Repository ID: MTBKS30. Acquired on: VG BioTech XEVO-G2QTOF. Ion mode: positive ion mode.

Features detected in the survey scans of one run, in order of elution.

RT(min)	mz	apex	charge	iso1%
10.33	284.266	1.8e2	-	-
10.33	355.101	1.7e2	-	-
10.34	240.156	2.2e2	-	-
10.34	178.991	1.5e2	-	-
10.34	190.954	1.4e2	-	-
10.34	158.119	1.2e2	-	-
10.34	128.105	2.6e2	-	-
10.34	131.533	2.4e2	-	-
10.34	223.987	2.2e2	-	-
10.34	130.048	2.1e2	-	-
10.35	160.097	1.2e2	-	-
10.35	283.263	6.0e2	-	-
10.35	151.038	2.1e2	-	-
10.35	102.127	1.2e2	-	-
10.35	141.987	1.1e2	-	-
10.36	251.138	3.2e2	-	-
10.36	648.212	2.7e2	-	-
10.36	176.091	1.6e2	-	-
10.36	142.123	4.5e2	1	17
10.36	281.251	1.4e2	-	-
10.37	171.146	1.3e2	-	-
10.37	353.089	1.2e2	-	-
10.37	131.531	3.0e2	-	-
10.37	355.097	1.9e2	-	-
10.37	94.045	1.4e2	-	-
10.37	297.243	1.4e2	-	-
10.37	158.960	1.3e2	-	-
10.38	623.253	4.4e2	1	30
10.38	223.987	3.5e2	-	-
10.38	113.103	1.6e2	-	-
10.38	156.988	1.5e2	-	-
10.38	381.078	1.4e2	-	-
10.39	186.983	3.0e2	-	-
10.39	251.133	1.9e2	-	-
10.42	128.105	1.8e2	-	-
10.42	85.075	1.6e2	-	-
10.42	381.086	1.6e2	-	-
10.42	255.230	1.5e2	-	-
10.42	149.929	1.5e2	-	-
10.42	225.167	1.8e2	-	-
10.42	267.261	1.5e2	-	-
10.42	281.246	1.4e2	-	-
10.43	186.980	4.1e2	-	-
10.43	112.518	2.3e2	-	-
10.43	449.106	3.7e2	-	-
10.43	228.232	2.0e2	-	-
10.44	91.504	2.5e2	-	-
10.44	85.075	1.9e2	-	-
10.44	286.913	1.4e2	-	-
10.44	110.019	2.6e2	-	-
10.44	313.275	1.3e2	-	-
10.44	284.909	2.2e2	-	-
10.44	255.212	2.2e2	-	-
10.44	101.070	2.1e2	-	-
10.45	301.216	3.8e2	-	-
10.45	148.062	2.7e2	-	-
10.45	223.988	3.7e2	-	-
10.45	355.099	1.4e2	-	-
10.45	114.014	1.3e2	-	-
10.46	173.133	2.9e2	-	-
10.46	156.991	1.6e2	-	-
10.46	147.929	1.7e2	-	-
10.46	142.989	1.1e2	-	-
10.48	267.269	1.8e2	-	-
10.48	114.018	1.3e2	-	-
10.48	141.984	2.1e2	-	-
10.48	112.520	1.9e2	-	-
10.48	195.992	1.6e2	-	-
10.48	190.956	1.7e2	-	-
10.49	182.959	1.7e2	-	-
10.49	173.130	2.9e2	-	-
10.50	255.211	3.9e2	-	-
10.50	112.518	4.0e2	-	-
10.50	638.241	2.4e2	-	-
10.50	640.232	1.6e2	-	-
10.50	141.981	1.4e2	-	-
10.50	255.235	1.1e2	-	-
10.50	301.209	1.5e2	-	-
10.51	149.931	1.3e2	-	-
10.51	640.257	2.7e2	-	-
10.52	281.247	1.4e2	-	-
10.52	156.989	1.8e2	-	-
10.52	178.990	1.2e2	-	-
10.52	130.048	2.6e2	-	-
10.52	110.020	2.0e2	-	-
10.53	148.063	1.3e2	-	-
10.54	648.211	1.4e2	-	-
10.54	449.107	4.0e2	-	-
10.54	142.122	1.9e2	-	-
10.54	127.037	1.1e2	-	-
10.54	153.126	1.1e2	-	-
10.54	195.994	1.4e2	-	-
10.55	265.253	1.5e2	-	-
10.55	207.159	1.1e2	-	-
10.56	160.984	1.4e2	-	-
10.56	141.981	2.2e2	-	-
10.56	158.115	1.3e2	-	-
10.56	449.117	2.4e2	-	-
10.56	142.118	1.9e2	-	-
10.56	109.521	1.4e2	-	-
